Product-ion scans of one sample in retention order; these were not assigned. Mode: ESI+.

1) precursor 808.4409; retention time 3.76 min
188.071 = 7%
325.183 = 6%
470.712 = 7%
529.297 = 7%
584.363 = 7%
616.269 = 9%
707.776 = 6%
771.495 = 8%
805.388 = 11%
805.854 = 8%
806.389 = 10%
806.443 = 12%
806.772 = 7%
808.440 = 100%

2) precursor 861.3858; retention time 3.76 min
273.168 = 8%
502.186 = 8%
528.300 = 11%
556.736 = 8%
571.656 = 9%
612.856 = 10%
643.241 = 9%
720.842 = 9%
741.319 = 11%
857.121 = 9%
857.347 = 10%
859.395 = 12%
859.875 = 14%
861.384 = 100%

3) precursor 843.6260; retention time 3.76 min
263.144 = 9%
279.131 = 9%
407.208 = 13%
413.141 = 10%
566.239 = 9%
608.792 = 11%
642.342 = 11%
686.085 = 10%
726.844 = 12%
741.274 = 10%
813.718 = 10%
818.009 = 10%
841.394 = 21%
843.623 = 100%

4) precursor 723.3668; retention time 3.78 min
129.106 = 29%
185.166 = 100%
213.161 = 67%
244.135 = 17%
294.181 = 21%
300.189 = 14%
316.120 = 18%
476.212 = 14%
536.303 = 17%
542.232 = 24%
717.353 = 14%
717.841 = 13%
721.395 = 13%
723.366 = 81%

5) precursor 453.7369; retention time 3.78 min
120.085 = 67%
129.106 = 91%
167.045 = 42%
173.128 = 44%
184.071 = 39%
185.055 = 75%
202.082 = 44%
230.076 = 100%
286.155 = 42%
304.165 = 40%
343.154 = 47%
417.246 = 42%
418.242 = 36%
451.228 = 70%

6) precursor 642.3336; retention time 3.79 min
110.074 = 16%
129.105 = 25%
136.079 = 26%
187.113 = 19%
211.147 = 21%
212.106 = 22%
213.085 = 23%
215.134 = 19%
217.078 = 15%
299.196 = 13%
308.137 = 13%
351.154 = 14%
415.216 = 13%
642.331 = 100%

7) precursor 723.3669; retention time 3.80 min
129.106 = 9%
185.166 = 100%
186.170 = 11%
213.161 = 89%
300.190 = 10%
499.267 = 7%
629.341 = 10%
646.310 = 8%
652.310 = 13%
652.654 = 10%
717.042 = 8%
717.353 = 8%
717.692 = 7%
723.366 = 49%

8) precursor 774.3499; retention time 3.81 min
227.101 = 21%
231.059 = 20%
273.070 = 17%
326.170 = 30%
327.172 = 40%
388.097 = 97%
389.097 = 20%
442.226 = 18%
473.187 = 39%
501.179 = 100%
502.185 = 17%
542.320 = 21%
572.220 = 52%
643.247 = 19%

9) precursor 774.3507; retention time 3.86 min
86.101 = 11%
231.057 = 13%
273.072 = 31%
326.173 = 12%
388.095 = 100%
389.098 = 21%
473.187 = 34%
501.182 = 70%
502.191 = 28%
542.314 = 10%
572.214 = 47%
573.224 = 12%
771.490 = 13%
772.502 = 26%

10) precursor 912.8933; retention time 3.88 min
187.101 = 14%
542.309 = 14%
843.125 = 35%
843.607 = 34%
843.853 = 23%
873.141 = 28%
882.401 = 20%
882.887 = 41%
883.136 = 14%
883.628 = 16%
884.629 = 15%
910.360 = 15%
910.456 = 28%
912.895 = 100%

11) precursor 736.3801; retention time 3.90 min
175.108 = 34%
397.240 = 18%
472.273 = 62%
583.786 = 50%
584.286 = 23%
592.788 = 29%
640.322 = 62%
640.824 = 23%
641.323 = 25%
649.321 = 46%
649.822 = 20%
698.866 = 64%
699.356 = 34%
736.377 = 100%

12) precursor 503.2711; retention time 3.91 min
86.100 = 20%
129.103 = 37%
169.097 = 33%
197.091 = 28%
201.122 = 100%
214.118 = 41%
230.077 = 22%
277.116 = 25%
278.150 = 27%
288.207 = 45%
329.141 = 61%
379.196 = 31%
397.203 = 24%
417.241 = 22%

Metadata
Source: Homo sapiens
Mass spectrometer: maXis
Preparation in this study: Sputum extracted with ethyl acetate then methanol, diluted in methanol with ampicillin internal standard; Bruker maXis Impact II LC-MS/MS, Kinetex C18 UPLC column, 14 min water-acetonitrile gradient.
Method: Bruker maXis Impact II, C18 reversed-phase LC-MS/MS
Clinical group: cystic fibrosis
Extract: ethyl acetate and methanol
Material: sputum
Dataset: Longitudinal CF Sputum Samples
MassIVE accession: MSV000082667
